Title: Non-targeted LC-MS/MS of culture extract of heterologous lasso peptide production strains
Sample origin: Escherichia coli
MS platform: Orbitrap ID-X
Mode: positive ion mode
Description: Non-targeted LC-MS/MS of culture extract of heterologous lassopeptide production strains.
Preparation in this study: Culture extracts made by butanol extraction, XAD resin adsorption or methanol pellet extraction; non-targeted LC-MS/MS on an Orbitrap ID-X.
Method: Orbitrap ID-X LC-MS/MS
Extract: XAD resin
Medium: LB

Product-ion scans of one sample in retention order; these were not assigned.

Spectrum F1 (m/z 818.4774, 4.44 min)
818.4734	581
681.4171	50
671.4256	21
568.3339	463
493.2765	60
471.2802	58
461.2868	260
433.2921	47
421.2812	52
380.1935	74
376.2234	197
358.1972	999
348.2022	28
340.1859	27
330.1933	29
324.2288	27
319.2122	31
308.1973	50
263.1390	99
261.1443	155
251.1503	615
229.1549	95
223.1554	464
211.1441	478
206.1289	34
183.1491	611
178.1339	98
156.0764	24
110.0711	372

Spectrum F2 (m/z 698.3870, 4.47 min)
601.3470	46
581.3425	73
468.2547	165
454.2749	999
454.1976	35
454.1645	27
399.2091	46
371.2054	26
365.2251	235
357.2203	101
356.2250	26
339.2094	149
337.2299	338
337.1571	26
300.1978	250
268.1708	67
252.1390	85
245.1332	101
244.1336	34
243.1391	60
240.1751	64
230.1179	34
226.1229	384
217.1376	176
215.1428	35
211.1479	134
203.1428	31
198.1270	76
197.1322	30
183.1524	343
155.0841	229
127.0886	104
120.0827	31
115.0883	98
86.0977	131
84.0457	24

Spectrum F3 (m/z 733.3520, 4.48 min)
618.3005	682
601.2734	294
590.3054	211
584.2470	250
573.2773	157
505.2138	767
488.1866	225
477.2181	147
471.1591	165
460.1920	220
443.1649	233
389.2262	172
358.1424	999
343.1677	143
341.1157	305
340.1318	166
328.1354	127
323.1046	241
276.1396	226
248.1438	155
247.1082	445
243.1131	174
233.1692	129
231.1171	144
230.0814	776
229.0974	144
226.0864	201
212.0702	192
202.0857	115
185.0589	176
184.0749	167
120.0826	236
116.0723	155
101.0724	223
86.0976	309
84.0455	273

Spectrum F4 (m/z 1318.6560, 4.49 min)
751.3651	999
588.3029	28
489.2344	335
461.2400	50
392.1837	30
374.1725	24
360.1922	59
342.1814	55
326.1715	136
263.1392	199
261.1236	104
233.1288	102
209.0924	26
197.1285	62
169.1336	86
166.0863	75
136.0756	48
120.0806	23

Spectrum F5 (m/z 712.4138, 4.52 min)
695.4008	99
599.3425	505
502.2856	42
484.2769	70
467.2493	201
456.2812	124
439.2542	999
439.1807	35
425.2280	55
397.2318	124
376.2307	36
328.1718	59
320.1782	350
300.1768	71
292.1828	171
277.1350	32
245.1333	40
240.1497	44
229.1590	842
229.1308	40
223.1232	296
217.1376	230
195.1276	69
183.1514	39
183.1273	377
181.1003	176
180.0799	242
166.1004	72
153.1048	160
152.0844	121
141.1045	387
140.0840	46
127.0886	33
120.0826	56
112.0887	113
96.0822	77

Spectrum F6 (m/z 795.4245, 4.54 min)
795.4179	202
778.3954	22
567.2773	194
553.3325	39
550.2501	35
522.2562	24
453.2346	62
440.2504	747
423.2243	58
377.2186	22
356.1815	513
343.1975	61
328.1863	42
326.1710	53
325.1870	28
310.1762	44
309.1468	72
264.1343	31
243.0977	735
229.1547	999
215.1027	285
213.0871	30
212.1029	397
211.1444	24
195.0762	70
184.1080	79
183.1492	47
171.1128	43
167.0814	64
86.0962	30

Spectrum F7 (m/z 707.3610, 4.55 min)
592.3400	64
511.3402	51
477.2786	63
439.3007	58
429.2254	447
428.2225	327
382.1988	488
364.1929	999
346.1824	67
344.1887	63
332.1699	79
331.1675	104
326.2138	104
298.1826	54
269.1119	452
267.1389	207
245.1336	50
244.1335	89
231.1016	233
229.1588	88
227.1250	51
226.1222	98
217.1372	73
217.0854	51
216.1024	50
211.1478	208
203.1059	170
199.1111	372
197.1321	66
183.1522	279
171.1156	303
169.1362	65
120.0827	74
116.0723	117
110.0728	93
86.0976	233

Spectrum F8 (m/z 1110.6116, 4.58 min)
1110.6028	478
780.4693	170
779.4654	865
751.4717	97
681.3995	106
680.3981	492
652.4028	140
581.3293	197
568.3145	42
567.3144	327
553.3345	149
539.3181	60
491.2307	46
468.2453	438
440.2516	73
438.2718	117
431.2155	39
410.2772	54
360.1918	424
342.2023	40
339.2029	263
332.1452	133
326.2075	999
325.1874	160
307.1764	58
263.1390	126
244.1290	88
243.1360	49
229.1547	261
226.1186	445
200.1390	60
198.1239	69
197.1283	82
183.1490	53
169.1331	64
115.0862	48

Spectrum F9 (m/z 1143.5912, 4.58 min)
1143.5862	437
1038.5411	202
1020.5331	156
930.4756	699
925.4589	104
912.4655	49
838.4282	147
825.4317	81
807.4233	95
712.3505	98
709.3864	136
694.3400	54
625.3187	251
610.3195	129
593.2922	38
579.3135	60
496.2766	260
478.2649	40
468.2812	107
466.2291	43
397.2092	591
383.1924	44
369.2134	302
360.1920	73
351.2037	40
300.1555	59
284.1246	999
256.1292	108
243.1344	41
229.1545	42
197.1284	48
186.1237	100
185.1647	41
183.1489	43
155.0813	215
127.0865	49

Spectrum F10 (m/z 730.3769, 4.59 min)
641.3425	100
576.3148	56
512.2963	116
487.3121	81
484.3005	100
440.2599	45
429.2433	978
415.2281	65
399.2104	130
371.2152	78
341.1884	87
340.1934	299
332.1887	49
302.1562	106
291.1878	70
284.1451	181
274.1605	52
263.1914	104
245.1331	107
244.1339	186
243.1388	74
229.1590	71
227.1064	86
219.1015	73
217.1377	219
215.1432	55
211.1479	410
201.0905	295
199.1113	52
183.1524	999
155.0840	241
150.1052	67
127.0886	408
120.0826	183
116.0723	44
86.0976	162

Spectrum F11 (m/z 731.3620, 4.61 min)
588.3196	61
491.2638	80
485.2515	52
430.2495	104
429.2449	87
406.2196	72
388.1980	309
344.1905	999
344.1397	75
341.1925	90
326.1782	51
293.1322	105
245.1346	156
244.1714	53
244.1355	131
241.1241	199
229.1602	66
229.1242	168
227.1083	450
218.1425	70
217.1389	244
213.1284	306
211.1494	114
199.1122	289
183.1536	230
155.0851	60
127.0891	65
126.0577	61
120.0834	641
120.0725	87
116.0731	497
116.0628	67
110.0736	61
98.0621	141
86.0982	166
84.0826	57

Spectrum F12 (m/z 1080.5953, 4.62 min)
1064.5951	56
868.4704	343
867.4653	153
855.4837	72
854.4910	999
853.4877	383
852.4833	93
850.4577	77
836.4776	106
767.4215	73
766.4191	58
755.3909	61
754.3893	60
640.3578	150
639.3563	171
638.3566	114
622.3457	85
621.3464	107
620.3445	60
539.3109	59
538.3069	80
537.3074	54
429.2621	55
428.2617	86
427.2617	80
410.2501	94
409.2470	92
392.2390	64
391.2364	55
309.2019	119
308.1986	165
229.1556	60
216.1429	69
215.1399	146
211.1447	66
183.1497	105

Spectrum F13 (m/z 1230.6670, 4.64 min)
1230.6554	72
758.4084	528
724.4062	27
659.3410	35
588.3035	625
491.2504	63
473.2764	29
471.2246	38
415.2353	51
387.2407	37
359.1931	28
344.1821	999
337.2242	24
326.1719	44
268.1662	47
247.1292	25
245.1287	102
229.1551	60
229.1186	93
227.1029	317
217.1338	207
199.1078	143

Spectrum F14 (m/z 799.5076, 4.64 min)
799.5092	358
572.3441	49
473.2765	999
461.2402	21
376.2239	171
360.1916	82
342.1816	40
327.2392	25
309.2291	30
279.1705	88
263.1385	21
245.1284	119
229.1544	28
217.1333	112
197.1282	24
195.1123	27
183.1486	56
181.1331	73
169.1330	26
129.1015	35
126.0541	35
120.0801	75
98.0594	41

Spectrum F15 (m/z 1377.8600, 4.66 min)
758.4075	195
689.4335	999
588.3027	219
552.3749	23
491.2514	20
461.2872	134
439.2924	222
433.2931	23
344.1817	342
342.2391	21
251.1503	302
245.1284	51
229.1548	684
229.1153	23
227.1027	114
223.1555	217
217.1337	76
211.1442	44
199.1076	49
183.1492	63
178.1338	43

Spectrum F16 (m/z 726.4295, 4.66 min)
709.4200	58
667.3972	81
613.3625	548
570.3437	97
498.2958	75
482.2530	68
481.2685	363
470.2991	131
453.2732	999
411.2503	143
342.1900	198
334.1962	384
314.1945	110
306.2007	82
277.1368	80
245.1344	69
237.1407	701
230.1194	64
229.1605	779
229.1321	71
217.1391	170
209.1449	164
197.1445	563
197.1084	128
195.1175	235
180.1176	238
180.0813	199
167.1218	425
155.1214	465
152.0854	80
140.0851	100
138.0945	198
137.1105	145
135.0948	86
120.0834	112
110.0987	107

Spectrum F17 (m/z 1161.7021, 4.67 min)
689.4326	999
552.3750	22
461.2869	140
439.2919	227
433.2933	20
251.1503	313
229.1548	713
223.1555	218
211.1442	43
183.1492	61
178.1338	42
110.0711	131

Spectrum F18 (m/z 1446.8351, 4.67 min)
689.4326	999
552.3755	26
461.2870	132
439.2919	220
433.2932	23
251.1503	303
229.1548	702
223.1555	216
211.1442	39
183.1492	55
178.1339	40

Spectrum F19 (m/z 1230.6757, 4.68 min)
758.4078	533
659.3406	30
641.3296	20
588.3032	657
491.2499	64
473.2762	579
471.2244	42
415.2350	53
387.2404	38
376.2245	72
360.1922	37
344.1821	999
342.1815	24
326.1720	38
279.1713	44
268.1663	48
247.1291	22
245.1288	149
229.1551	46
229.1186	90
227.1030	331
217.1339	262
199.1079	150
120.0807	51

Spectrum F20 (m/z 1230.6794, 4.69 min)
759.4100	442
758.4076	255
589.3068	419
588.3029	456
492.2534	37
491.2499	55
474.2795	572
473.2764	898
471.2242	35
416.2381	26
415.2352	49
387.2411	38
377.2274	65
376.2246	134
361.1949	30
360.1926	62
345.1852	328
344.1822	999
342.1824	32
326.1715	40
280.1753	25
279.1713	89
268.1661	52
247.1298	26
246.1325	49
245.1289	194
230.1219	23
229.1555	45
229.1189	95
228.1065	71
227.1031	371
218.1371	90
217.1340	356
200.1113	32
199.1081	163
120.0809	104

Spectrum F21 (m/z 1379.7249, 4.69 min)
759.4103	30
758.4083	511
659.3408	26
641.3306	20
589.3073	37
588.3036	634
491.2507	61
471.2247	38
415.2357	48
387.2407	36
360.1924	32
345.1854	34
344.1825	999
326.1722	45
268.1666	45
247.1294	28
245.1292	117
229.1189	100
227.1033	343
217.1342	240
199.1082	159

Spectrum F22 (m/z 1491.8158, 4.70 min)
1491.8009	35
758.4078	604
659.3403	29
641.3288	23
588.3033	657
491.2505	64
471.2247	34
415.2357	47
413.2407	20
387.2410	32
344.1825	999
326.1720	45
268.1666	48
247.1298	29
245.1291	96
229.1190	99
227.1033	331
217.1342	184
199.1082	162

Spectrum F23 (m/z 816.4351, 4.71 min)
684.3903	21
587.3289	101
551.3073	76
533.2966	92
497.2964	172
488.2597	61
470.2502	29
469.3016	23
455.2863	76
452.2394	129
434.2290	126
427.2920	29
424.2455	33
398.2293	334
375.1763	24
370.2342	29
357.1652	27
356.2181	143
339.1551	115
329.1816	105
321.1447	130
311.1606	124
293.1501	91
285.1450	513
267.1342	25
257.1496	173
243.1342	262
230.1137	999
218.1389	28
215.1391	95
213.0871	65
185.1649	27
182.1175	35
133.0606	34
128.1069	82

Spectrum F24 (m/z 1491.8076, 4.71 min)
759.4080	375
758.4055	349
659.3384	22
589.3046	286
588.3016	503
492.2520	23
491.2502	47
471.2227	39
415.2336	50
413.2386	22
387.2397	31
345.1843	261
344.1812	999
326.1703	43
268.1656	54
247.1287	27
246.1316	26
245.1283	91
229.1182	112
228.1056	53
227.1025	343
218.1367	41
217.1335	206
200.1101	23
199.1075	170

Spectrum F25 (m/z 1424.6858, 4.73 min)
1208.5962	168
1190.5878	158
1178.5850	104
1100.5709	45
1001.5046	46
979.4912	101
949.4799	54
895.5294	77
894.5299	49
838.4454	297
758.4084	67
615.2819	54
609.3395	115
594.3247	999
588.3035	88
577.2997	87
440.2506	62
371.1602	124
365.2182	380
353.1496	69
344.1815	130
343.1651	134
341.1494	101
337.2234	460
325.1541	44
313.1545	81
252.1340	86
245.1292	63
244.1292	89
230.1134	221
227.1024	46
226.1185	59
217.1336	77
183.1488	210
180.1018	54
155.0810	139

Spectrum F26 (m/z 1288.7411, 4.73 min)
759.4092	341
758.4069	348
659.3398	22
589.3062	323
588.3026	513
531.3001	20
530.2968	26
492.2529	26
491.2499	52
471.2240	32
415.2347	46
387.2403	34
345.1850	255
344.1818	999
326.1716	40
268.1660	45
247.1292	29
246.1319	21
245.1286	94
230.1583	21
229.1550	103
229.1185	112
228.1060	54
227.1028	361
218.1370	44
217.1338	209
200.1110	22
199.1078	168
120.0807	25

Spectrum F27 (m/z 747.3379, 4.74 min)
504.1891	29
488.2965	32
391.2420	25
357.1184	267
329.1226	47
244.1700	999
244.1389	56
244.1265	23
232.0683	135
227.1432	26
226.1591	194
226.1222	42
217.1375	51
209.1322	29
183.1524	21
147.1152	209
130.0883	79
129.1042	217
101.1087	28
84.0819	174

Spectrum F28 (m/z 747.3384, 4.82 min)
551.3671	29
504.1902	31
488.2968	38
438.2805	67
391.2425	27
357.1186	262
339.2101	21
329.1232	48
325.1937	58
244.1702	999
244.1393	60
244.1265	28
232.0684	128
227.1437	22
226.1595	195
226.1227	68
217.1379	48
209.1324	27
183.1525	26
147.1153	181
130.0884	77
129.1043	198
101.1089	24
101.0725	25
86.0977	20
84.0820	164
84.0457	23
83.0358	20

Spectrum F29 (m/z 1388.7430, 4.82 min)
859.4540	732
841.4484	27
742.3752	46
659.3389	208
588.3026	734
531.3014	21
530.2968	77
516.2811	131
498.2703	23
491.2497	88
488.2864	58
471.2241	47
374.2090	22
369.2133	49
344.1816	999
326.1708	51
316.1663	57
296.1606	34
272.1611	34
247.1292	32
245.1286	104
230.1581	27
229.1548	206
229.1185	106
227.1027	345
217.1338	211
201.1234	56
199.1077	163
173.1283	79
169.0974	29
155.0814	23
141.1020	43
127.0866	29

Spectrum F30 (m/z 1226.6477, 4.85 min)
1028.5149	55
997.6074	32
781.4691	25
583.3333	27
531.3060	218
530.3030	313
441.2582	23
440.2549	48
399.2075	21
377.2303	33
376.2281	65
303.1569	24
302.1535	72
284.1414	25
245.1313	21
244.1321	26
230.1602	189
229.1570	999
229.1302	28
229.1170	22
226.1210	34
217.1357	40
212.1051	39
183.1510	35
155.0827	74
127.0875	119
120.0817	51

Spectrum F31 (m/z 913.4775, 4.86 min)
913.4777	616
798.4137	350
770.4183	61
685.3401	54
588.2781	830
560.2827	439
531.3010	23
530.2952	27
475.1934	999
459.2162	23
457.1828	28
447.1991	663
439.2923	31
429.1885	30
380.1939	38
326.2054	33
325.1875	29
267.1092	126
251.1504	30
249.0983	76
244.1298	46
243.1342	23
239.1143	28
230.1584	27
229.1551	165
226.1190	41
223.1556	35
221.1035	283
215.1392	28
212.1033	42
211.1442	88
183.1493	125
181.0973	38
155.0814	24
116.0705	24
110.0712	386

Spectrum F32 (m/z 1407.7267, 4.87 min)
1407.7097	74
878.4401	546
797.4742	51
763.3752	302
746.3478	44
735.3820	33
636.3391	31
600.3145	42
530.2969	63
508.2168	30
503.2607	710
489.2704	118
486.2342	51
475.2658	57
417.2150	30
390.1782	999
376.1874	513
373.1513	109
372.1673	51
355.1400	43
345.1557	30
340.1617	34
331.1416	31
279.1347	92
261.1236	419
244.1294	50
243.1090	770
233.1288	465
229.1550	195
226.1189	35
226.0826	255
211.1440	44
209.0559	68
183.1494	54
136.0757	49
132.0767	90

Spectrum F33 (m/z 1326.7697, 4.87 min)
797.4742	999
698.4068	49
680.3964	165
652.4012	37
581.3289	53
567.3130	182
539.3189	28
468.2448	127
438.2716	77
410.2771	36
371.1931	30
339.2025	127
325.1870	89
307.1768	32
243.1345	25
229.1547	65
226.1186	195
198.1234	28
197.1283	47
169.1333	35

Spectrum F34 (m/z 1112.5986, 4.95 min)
1112.5950	256
914.4589	999
897.4333	24
817.4080	27
809.4176	34
781.4582	385
753.4630	31
682.3918	88
654.3967	26
653.4001	52
583.3237	422
555.3286	64
554.3322	25
486.2701	68
472.2917	130
460.2036	39
455.2653	235
453.2127	24
442.1937	47
427.2704	123
375.2391	32
358.2122	74
342.1811	212
332.1454	75
314.1865	26
245.1286	142
233.1648	26
227.1027	33
217.1335	124
217.0818	32
209.0922	26
208.1080	23
195.1125	43
167.1175	29
126.0546	25
120.0805	138

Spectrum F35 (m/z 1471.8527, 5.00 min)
1471.8477	430
1259.7346	999
1244.7241	150
1242.7087	111
1241.7263	77
1160.6660	136
1146.6517	35
1143.6379	37
1061.5978	35
1032.6086	302
1014.5941	37
933.5398	197
905.5457	51
865.4779	166
837.4827	35
834.4725	106
806.4753	59
764.4291	41
638.3511	244
620.3408	144
610.3563	64
594.3486	45
537.3031	116
519.2932	46
426.2718	33
409.2459	117
395.2665	38
391.2355	90
308.1974	138
296.1975	68
294.1817	33
213.1233	64
200.1392	61
197.1283	54
183.1489	37
169.1333	52

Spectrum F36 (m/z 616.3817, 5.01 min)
502.3210	137
501.3181	27
474.3270	23
440.2955	30
326.2077	25
292.1850	609
291.1821	644
264.1899	260
263.1869	337
245.1763	32
234.1239	20
212.1475	31
211.1442	68
184.1523	37
183.1492	99
179.1006	381
178.0975	999
177.1090	32
176.1056	78
151.1057	233
150.1025	772
126.1277	27
116.0705	44
86.0962	29

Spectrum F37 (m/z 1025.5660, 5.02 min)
828.4331	999
827.4296	257
811.4054	31
782.4637	352
781.4600	93
754.4706	30
683.3961	91
682.3932	51
654.4041	66
584.3272	358
583.3246	257
556.3333	48
555.3320	55
487.2741	55
486.2697	49
473.2949	62
472.2920	70
456.2690	140
455.2656	174
428.2743	77
427.2707	77
359.2134	49
358.2125	59
355.1613	50
343.1842	116
342.1810	191
246.1305	38
245.1287	92
245.1098	46
218.1364	33
217.1331	118
195.1122	34
167.1173	34
148.0598	35
126.0545	35
120.0802	136

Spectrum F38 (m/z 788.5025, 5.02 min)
788.5029	519
671.4282	34
651.4450	40
538.3607	493
461.2881	301
441.3090	49
433.2941	56
421.2827	73
393.2875	31
348.2029	26
330.1940	29
328.2238	999
324.2290	37
319.2134	24
310.2127	32
308.1979	75
251.1506	716
234.1243	24
231.1706	113
229.1552	59
223.1557	517
215.1392	25
211.1443	560
206.1289	37
183.1493	657
178.1339	117
110.0711	433
86.0962	49

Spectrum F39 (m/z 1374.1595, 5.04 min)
1146.5066	76
1145.5096	141
1128.4796	75
1086.5446	120
935.4166	369
934.4143	830
917.4032	120
916.4052	339
906.4196	110
821.3314	227
803.3238	103
647.3001	118
619.2905	113
605.2553	120
553.3327	117
535.2217	99
534.2197	593
516.2109	169
441.2542	103
440.2516	489
419.1943	110
401.1826	85
314.1501	141
309.1480	72
288.1190	81
230.1574	83
229.1547	999
217.0820	91
212.1027	405
207.1127	98
195.0762	97
185.0919	177
184.1084	79
167.0812	254
157.0967	129
120.0802	167

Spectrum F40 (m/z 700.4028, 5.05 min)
587.3303	140
535.3344	198
507.3387	137
490.2768	102
456.2223	51
422.2486	225
405.2215	94
394.2536	112
377.2265	51
376.2310	511
368.2044	32
325.1935	498
309.1615	131
308.1664	161
307.1820	102
280.1719	48
279.1766	107
264.1401	39
262.0877	40
229.1589	91
217.1373	50
212.1068	671
212.0825	39
211.1479	599
210.1638	33
196.0637	32
195.0798	122
184.1113	89
183.1524	999
183.1237	32
167.0844	63
125.0727	32
120.0827	49
98.0615	44
87.0565	174
86.0976	308
